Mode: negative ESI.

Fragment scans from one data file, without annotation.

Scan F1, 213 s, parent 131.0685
131.069, 1.000

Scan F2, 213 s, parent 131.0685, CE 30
85.063, 1.000;
131.069, 0.376

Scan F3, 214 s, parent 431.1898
243.122, 0.206;
244.125, 0.028;
431.190, 1.000

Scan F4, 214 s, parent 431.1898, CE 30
59.012, 0.758;
385.185, 1.000

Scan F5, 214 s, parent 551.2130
433.112, 0.043;
434.114, 0.007;
551.214, 1.000

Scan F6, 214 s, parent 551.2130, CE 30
72.356, 0.589;
96.861, 1.000

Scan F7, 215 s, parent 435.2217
433.112, 0.125;
435.222, 1.000

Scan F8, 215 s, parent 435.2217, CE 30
72.452, 0.883;
96.857, 0.910;
96.863, 1.000

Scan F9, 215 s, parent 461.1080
307.044, 0.061;
385.128, 0.812;
386.130, 0.132;
435.222, 1.000;
461.108, 0.151

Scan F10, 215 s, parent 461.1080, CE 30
96.858, 0.499;
285.039, 1.000

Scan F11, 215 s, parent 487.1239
433.112, 0.115;
435.222, 0.915;
487.124, 1.000

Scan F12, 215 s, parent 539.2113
539.211, 1.000

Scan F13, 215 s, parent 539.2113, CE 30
72.410, 0.406;
96.861, 1.000

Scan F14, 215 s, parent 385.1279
307.044, 0.075;
308.047, 0.011;
385.128, 1.000

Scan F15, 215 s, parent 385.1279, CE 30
96.859, 1.000;
125.021, 0.661;
137.021, 0.848;
165.017, 0.699;
167.032, 0.511;
229.083, 0.396;
323.126, 0.328;
367.118, 0.762;
385.126, 0.529

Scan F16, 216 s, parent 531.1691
187.094, 1.000;
188.098, 0.077;
531.169, 0.870

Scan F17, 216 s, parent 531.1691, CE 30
72.387, 0.682;
96.861, 1.000

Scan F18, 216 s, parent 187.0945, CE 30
96.857, 0.139;
96.863, 0.158;
97.063, 0.097;
116.993, 0.129;
125.094, 1.000;
187.094, 0.445

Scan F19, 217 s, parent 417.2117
147.042, 0.283;
148.045, 0.019;
165.053, 0.352;
166.055, 0.023;
207.064, 0.401;
208.067, 0.036;
349.149, 0.037;
417.212, 1.000

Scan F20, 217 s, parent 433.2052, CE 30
72.767, 1.000;
96.857, 0.816;
96.863, 0.934

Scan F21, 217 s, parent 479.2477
147.042, 0.283;
165.053, 0.352;
207.064, 0.401;
417.212, 1.000;
433.205, 0.056;
479.248, 0.067

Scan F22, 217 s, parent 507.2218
147.042, 0.283;
165.053, 0.352;
207.064, 0.401;
417.212, 1.000;
507.222, 0.280

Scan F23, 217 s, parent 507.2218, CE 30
96.860, 0.151;
165.053, 0.172;
361.164, 0.490;
507.222, 1.000

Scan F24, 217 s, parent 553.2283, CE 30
72.318, 0.556;
96.860, 1.000

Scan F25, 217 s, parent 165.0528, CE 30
72.991, 0.137;
119.047, 0.184;
147.042, 1.000;
165.053, 0.286

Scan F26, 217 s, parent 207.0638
147.042, 0.706;
148.045, 0.047;
165.053, 0.878;
166.055, 0.057;
207.064, 1.000

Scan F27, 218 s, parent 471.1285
471.129, 1.000

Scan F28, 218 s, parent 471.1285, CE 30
96.860, 0.732;
119.047, 0.834;
145.026, 0.833;
163.037, 1.000;
471.128, 0.350

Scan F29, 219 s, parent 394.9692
394.970, 1.000

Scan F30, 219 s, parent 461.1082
394.970, 1.000;
395.972, 0.132;
461.108, 0.485

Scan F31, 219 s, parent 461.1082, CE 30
72.527, 0.692;
96.861, 1.000;
137.022, 0.410;
285.038, 0.604

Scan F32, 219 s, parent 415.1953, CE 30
72.408, 0.685;
96.862, 1.000

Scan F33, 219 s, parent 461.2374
394.970, 0.953;
395.972, 0.125;
415.196, 1.000;
416.199, 0.171;
461.237, 0.439

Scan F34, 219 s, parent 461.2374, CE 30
137.021, 1.000;
145.027, 0.384;
152.008, 0.277;
153.016, 0.394;
285.039, 0.719;
315.070, 0.427;
323.075, 0.271

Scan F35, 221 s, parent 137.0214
137.022, 1.000

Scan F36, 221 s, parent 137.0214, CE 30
93.032, 1.000;
137.022, 0.275

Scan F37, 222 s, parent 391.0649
391.065, 1.000

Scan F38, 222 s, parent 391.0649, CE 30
96.861, 0.949;
145.027, 1.000

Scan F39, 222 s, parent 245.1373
245.137, 1.000

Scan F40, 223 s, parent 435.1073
435.108, 1.000

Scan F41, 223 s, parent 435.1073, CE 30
189.017, 0.174;
217.013, 0.216;
341.064, 1.000;
435.103, 0.408

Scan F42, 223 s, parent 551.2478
391.102, 0.193;
392.105, 0.038;
425.180, 0.052;
426.181, 0.013;
429.175, 0.022;
487.158, 0.113;
488.162, 0.024;
551.248, 1.000

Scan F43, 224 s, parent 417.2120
193.048, 0.056;
417.212, 1.000

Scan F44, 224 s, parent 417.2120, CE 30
72.244, 0.825;
96.856, 0.448;
96.863, 1.000

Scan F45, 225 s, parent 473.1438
471.150, 0.230;
473.144, 1.000

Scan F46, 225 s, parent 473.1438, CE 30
72.246, 0.724;
96.860, 1.000

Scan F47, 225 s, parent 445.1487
445.149, 1.000

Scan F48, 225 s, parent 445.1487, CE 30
72.273, 0.306;
96.861, 1.000;
145.026, 0.688;
445.150, 0.630

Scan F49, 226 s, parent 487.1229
487.124, 1.000

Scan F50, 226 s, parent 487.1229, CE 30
161.022, 1.000

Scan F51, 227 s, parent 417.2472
417.247, 1.000

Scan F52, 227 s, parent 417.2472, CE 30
59.012, 0.415;
71.011, 1.000;
85.027, 0.564;
101.022, 0.572;
113.022, 0.461;
161.042, 0.390;
417.248, 0.551

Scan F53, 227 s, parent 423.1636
423.164, 1.000

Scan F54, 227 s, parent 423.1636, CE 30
96.858, 1.000;
139.074, 0.561

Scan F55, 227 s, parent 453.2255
453.226, 1.000

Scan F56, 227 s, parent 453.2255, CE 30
72.499, 0.436;
96.860, 1.000

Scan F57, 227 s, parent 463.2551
417.247, 0.012;
423.164, 0.030;
424.165, 0.005;
463.255, 1.000

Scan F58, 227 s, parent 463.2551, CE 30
71.011, 0.170;
96.858, 0.170;
113.021, 0.077;
161.042, 0.141;
300.026, 0.119;
301.035, 0.135;
417.246, 1.000;
463.253, 0.092

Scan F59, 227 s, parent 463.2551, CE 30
300.025, 1.000;
301.033, 0.922

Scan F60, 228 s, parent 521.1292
521.130, 1.000

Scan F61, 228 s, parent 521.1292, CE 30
96.862, 0.244;
108.019, 0.156;
121.027, 0.225;
152.009, 1.000;
399.091, 0.221;
521.126, 0.705

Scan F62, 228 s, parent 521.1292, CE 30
72.322, 0.966;
96.856, 0.523;
96.863, 1.000

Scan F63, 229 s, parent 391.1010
385.149, 1.000;
386.152, 0.150;
391.101, 0.174

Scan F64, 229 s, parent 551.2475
385.149, 1.000;
386.152, 0.150;
391.101, 0.174;
549.232, 0.270;
551.248, 0.679

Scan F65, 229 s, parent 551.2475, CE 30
72.626, 0.905;
96.862, 1.000;
161.021, 0.562

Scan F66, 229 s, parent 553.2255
521.130, 1.000;
522.131, 0.211;
549.232, 0.056;
551.248, 0.142;
553.226, 0.104

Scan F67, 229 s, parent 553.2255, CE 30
72.245, 0.692;
96.862, 1.000

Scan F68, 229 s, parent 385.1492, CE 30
179.104, 0.940;
385.148, 1.000

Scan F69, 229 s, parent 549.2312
549.232, 1.000

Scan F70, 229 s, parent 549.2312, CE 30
72.603, 1.000;
96.857, 0.992;
96.864, 0.757

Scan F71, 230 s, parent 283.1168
283.117, 1.000

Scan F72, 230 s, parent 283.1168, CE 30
59.012, 1.000;
179.105, 0.833

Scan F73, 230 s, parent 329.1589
283.117, 0.665;
284.121, 0.095;
329.159, 1.000

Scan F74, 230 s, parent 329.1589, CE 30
72.286, 0.449;
96.861, 1.000;
225.146, 0.418
